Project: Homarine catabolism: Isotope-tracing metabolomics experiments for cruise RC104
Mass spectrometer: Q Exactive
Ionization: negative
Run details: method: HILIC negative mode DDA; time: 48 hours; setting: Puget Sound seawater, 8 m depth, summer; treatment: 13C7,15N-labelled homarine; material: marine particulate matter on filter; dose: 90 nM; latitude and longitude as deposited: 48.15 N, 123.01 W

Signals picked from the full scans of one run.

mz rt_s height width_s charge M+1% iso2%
61.0008 1226 1.1e5 5 - - -
145.0508 1228 2.5e5 11 - - -
131.0351 1228 1.2e5 23 - - -
107.0430 1228 1.2e5 49 - - -
75.9932 1234 1.8e5 183 - - -
214.0808 1237 1.3e5 19 - - -
61.9870 1240 7.7e5 10 - - -
145.0508 1247 1.8e5 15 - - -
83.0237 1251 6.6e5 47 - - -
122.0347 1255 2.8e5 25 - - -
145.0508 1255 2.4e5 19 - - -
121.0394 1255 1.1e5 44 - - -
214.0807 1258 1.1e5 8 - - -
61.9870 1259 7.5e5 13 - - -
107.0237 1260 1.1e5 28 - - -
61.9953 1262 1.5e6 5 - - -
61.9870 1264 7.0e5 5 - - -
61.0006 1268 1.3e5 12 - - -
91.0288 1274 4.9e5 92 - - -
131.0350 1274 1.5e5 37 - - -
214.0808 1277 1.3e5 20 - - -
145.0508 1282 2.3e5 31 - - -
61.9870 1290 6.8e5 16 - - -
61.0167 1290 1.7e5 19 - - -
94.9916 1295 3.4e5 135 - - -
214.0808 1295 1.2e5 13 - - -
131.0350 1299 1.3e5 18 - - -
61.9870 1302 6.7e5 6 - - -
61.0004 1302 1.2e5 13 - - -
145.0508 1303 2.1e5 18 - - -
214.0804 1304 1.4e5 10 - - -
61.9870 1309 6.8e5 5 - - -
61.0166 1312 1.5e5 5 - - -
61.0006 1312 1.3e5 29 - - -
61.9870 1313 6.7e5 9 - - -
214.0807 1314 1.4e5 10 - - -
131.0350 1316 1.1e5 11 - - -
134.0347 1322 2.0e5 115 - - -
61.0167 1322 1.2e5 11 - - -
283.2638 1325 1.1e5 5 - - -
61.9870 1331 6.7e5 13 - - -
124.0503 1334 1.6e5 49 - - -
61.9870 1336 6.7e5 10 - - -
214.0807 1336 1.3e5 21 - - -
61.0167 1338 1.4e5 17 - - -
61.0003 1339 1.4e5 13 - - -
131.0350 1340 1.6e5 28 - - -
61.0006 1348 1.4e5 13 - - -
61.9870 1349 7.2e5 10 - - -
145.0507 1349 3.2e5 40 - - -
61.0004 1354 1.3e5 10 - - -
61.9870 1356 6.5e5 12 - - -
214.0797 1362 1.2e5 17 - - -
132.0554 1365 5.0e5 80 - - -
131.0350 1365 2.1e5 30 - - -
61.0168 1369 1.0e5 17 - - -
61.9870 1370 6.9e5 11 - - -
61.0006 1371 1.7e5 26 - - -
61.0166 1373 1.7e5 7 - - -
94.9916 1379 5.3e5 99 - - -
61.1149 1381 1.3e5 42 - - -
190.9740 1381 1.2e5 380 - - -
61.0167 1383 2.0e5 12 - - -
75.9932 1388 2.6e5 199 - - -
132.9831 1390 6.1e5 417 - - -
134.9806 1390 1.7e5 65 - - -
76.9900 1391 3.2e5 224 - - -
148.9607 1392 4.5e5 449 - - -
61.0006 1392 1.7e5 4 - - -
133.9838 1392 1.3e5 344 1 18 -
90.9700 1393 3.1e6 554 - - -
74.9924 1399 2.3e6 545 - - -
206.9516 1399 1.5e5 428 - - -
61.9871 1403 5.8e5 7 - - -
107.0237 1406 7.0e5 23 - - -
94.9916 1407 5.5e5 61 - - -
61.0167 1411 2.6e5 6 - - -
171.0665 1411 1.4e5 106 - - -
61.1150 1412 1.4e5 10 - - -
65.9972 1414 4.6e5 14 - - -
97.0393 1419 7.5e5 20 - - -
131.0350 1419 3.2e5 46 - - -
74.0234 1420 5.0e5 16 - - -
61.1149 1423 1.7e5 17 - - -
61.0004 1429 2.1e5 6 - - -
74.0234 1430 7.0e5 11 - - -
61.0167 1430 2.8e5 5 - - -
94.9792 1433 7.4e5 24 - - -
61.0006 1434 2.3e5 5 - - -
131.0350 1435 3.2e5 5 - - -
106.0157 1436 1.1e5 12 - - -
61.0170 1439 2.7e5 7 - - -
61.0004 1439 2.1e5 15 - - -
61.0167 1440 2.4e5 18 - - -
100.0026 1441 3.5e5 31 - - -
131.0350 1442 3.3e5 11 - - -
74.0234 1443 9.3e5 12 1 3 -
176.0455 1450 2.1e5 39 - - -
162.0298 1450 1.6e5 33 - - -
131.0350 1451 2.8e5 5 - - -
143.0450 1451 2.0e5 38 - - -
99.0186 1452 1.4e6 38 - - -
65.9972 1452 1.2e6 36 - - -
140.9643 1452 7.5e5 36 - - -
142.9619 1453 1.1e5 43 - - -
61.0166 1454 2.6e5 4 - - -
61.0167 1455 2.5e5 13 - - -
156.9420 1456 6.3e5 33 - - -
61.9953 1458 3.0e6 5 - - -
97.0393 1458 1.3e6 37 - - -
97.0393 1462 1.3e6 7 - - -
131.0350 1462 3.5e5 36 - - -
61.0169 1464 3.8e5 16 - - -
143.0449 1464 1.8e5 5 - - -
61.1152 1466 1.4e5 7 - - -
139.0136 1468 1.9e5 38 - - -
100.9978 1469 5.4e5 5 - - -
106.0157 1469 1.2e5 12 - - -
248.9269 1471 1.1e5 31 - - -
195.0514 1474 1.2e5 39 - - -
61.1150 1475 3.6e5 11 - - -
61.0167 1478 5.2e5 6 - - -
71.0124 1478 1.5e5 36 - - -
123.0187 1481 7.5e5 61 - - -
189.9417 1481 2.8e5 19 - - -
61.0005 1482 4.3e5 19 - - -
61.0007 1485 4.0e5 15 - - -
61.0166 1486 4.2e5 5 - - -
198.0512 1486 1.2e5 25 - - -
61.1149 1487 3.3e5 8 - - -
157.0607 1487 1.3e5 19 - - -
106.0158 1487 1.2e5 9 - - -
65.9972 1489 1.5e6 15 - - -
61.0167 1491 6.1e5 6 - - -
131.0350 1491 3.6e5 9 - - -
123.0187 1491 6.7e5 8 - - -
621.7945 1491 1.1e5 15 - - -
232.0835 1491 1.0e5 5 - - -
523.8192 1495 1.1e5 13 - - -
